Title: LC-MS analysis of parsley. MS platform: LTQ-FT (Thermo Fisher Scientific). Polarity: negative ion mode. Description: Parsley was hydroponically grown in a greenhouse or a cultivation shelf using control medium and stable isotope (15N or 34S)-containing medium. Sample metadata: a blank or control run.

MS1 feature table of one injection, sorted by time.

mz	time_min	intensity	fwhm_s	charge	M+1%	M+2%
381.241	97.34	1.2e3	88	-	-	-
788.455	97.34	1.0e3	19	-	-	-
430.247	97.34	1.0e3	35	-	-	-
325.146	97.34	9.9e2	16	-	-	-
449.382	97.34	9.8e2	27	-	-	-
225.062	97.34	9.6e2	70	-	-	-
734.551	97.34	8.0e2	48	-	-	-
633.513	97.38	2.5e3	97	-	-	-
1381.799	97.38	2.3e3	24	-	-	-
502.494	97.38	1.9e3	35	-	-	-
747.527	97.38	1.2e3	27	-	-	-
789.445	97.38	1.0e3	32	-	-	-
339.214	97.38	8.5e2	21	-	-	-
502.487	97.43	2.0e3	21	-	-	-
617.518	97.43	1.2e3	67	-	-	-
477.326	97.43	9.2e2	32	-	-	-
516.854	97.43	7.7e2	19	-	-	-
615.502	97.47	2.1e3	59	-	-	-
634.142	97.47	1.6e3	54	-	-	-
368.497	97.47	1.5e3	27	-	-	-
445.193	97.47	1.3e3	27	-	-	-
425.189	97.47	1.2e3	46	-	-	-
440.287	97.47	1.1e3	43	-	-	-
395.239	97.47	9.9e2	46	-	-	-
450.225	97.47	9.2e2	69	-	-	-
798.427	97.47	8.8e2	120	-	-	-
358.250	97.47	8.7e2	140	-	-	-
343.267	97.52	1.5e3	88	-	-	-
797.476	97.52	1.2e3	62	-	-	-
830.416	97.52	8.4e2	35	-	-	-
675.542	97.52	7.5e2	37	-	-	-
343.267	97.56	1.4e3	30	-	-	-
574.328	97.56	1.3e3	59	-	-	-
837.480	97.56	9.1e2	35	-	-	-
826.448	97.56	8.3e2	43	-	-	-
285.244	97.61	1.7e3	85	-	-	-
1118.887	97.61	1.2e3	64	-	-	-
532.130	97.61	1.0e3	24	-	-	-
422.798	97.61	1.0e3	35	-	-	-
800.424	97.61	9.8e2	24	-	-	-
527.077	97.61	9.6e2	59	-	-	-
521.219	97.65	1.7e3	38	-	-	-
633.290	97.65	8.1e2	24	-	-	-
345.451	97.70	2.2e3	13	-	-	-
443.260	97.70	1.2e3	94	-	-	-
468.236	97.70	9.7e2	27	-	-	-
614.170	97.74	1.9e3	30	-	-	-
680.549	97.74	1.9e3	67	-	-	-
232.925	97.74	1.6e3	104	-	-	-
521.094	97.74	9.2e2	61	-	-	-
371.226	97.74	8.9e2	48	-	-	-
345.461	97.79	1.2e3	24	-	-	-
1036.843	97.79	1.1e3	147	-	-	-
481.030	97.79	7.3e2	37	-	-	-
310.902	97.83	1.1e3	144	-	-	-
508.813	97.83	8.9e2	51	-	-	-
430.248	97.83	8.2e2	82	-	-	-
413.250	97.83	7.6e2	21	-	-	-
444.245	97.88	2.3e3	30	-	-	-
454.270	97.88	1.8e3	72	-	-	-
325.145	97.88	9.0e2	16	-	-	-
1381.820	97.92	2.6e3	13	-	-	-
368.501	97.92	1.5e3	13	-	-	-
325.148	97.92	1.5e3	13	-	-	-
444.227	97.92	1.3e3	43	-	-	-
544.280	97.92	8.8e2	75	-	-	-
290.924	97.92	8.7e2	13	-	-	-
481.996	97.92	7.6e2	21	-	-	-
809.459	97.97	9.6e2	35	-	-	-
503.208	97.97	9.4e2	37	-	-	-
806.513	97.97	8.5e2	27	-	-	-
800.537	98.01	1.3e3	32	-	-	-
446.242	98.01	1.0e3	51	-	-	-
400.255	98.01	8.7e2	144	-	-	-
539.337	98.05	1.4e3	11	-	-	-
404.255	98.05	9.5e2	24	-	-	-
1093.749	98.05	8.2e2	27	-	-	-
368.480	98.10	1.5e3	58	-	-	-
1305.958	98.10	1.4e3	91	-	-	-
450.790	98.10	1.3e3	534	-	-	-
253.254	98.10	1.2e3	93	-	-	-
532.131	98.10	7.4e2	13	-	-	-
552.702	98.14	2.0e3	16	-	-	-
445.221	98.14	1.5e3	126	-	-	-
1091.802	98.14	1.2e3	64	-	-	-
311.169	98.14	1.2e3	64	-	-	-
408.268	98.19	1.9e3	56	-	-	-
501.016	98.19	9.1e2	29	-	-	-
405.268	98.19	8.3e2	99	-	-	-
468.234	98.19	7.9e2	24	-	-	-
451.072	98.23	1.5e3	345	-	-	-
425.174	98.23	1.4e3	29	-	-	-
544.955	98.23	9.1e2	10	-	-	-
1105.452	98.28	2.3e3	26	-	-	-
622.958	98.28	1.7e3	26	-	-	-
502.494	98.28	1.3e3	29	-	-	-
747.872	98.28	1.0e3	13	-	-	-
1265.985	98.28	9.2e2	13	-	-	-
801.529	98.28	9.1e2	21	-	-	-
826.448	98.32	1.3e3	26	-	-	-
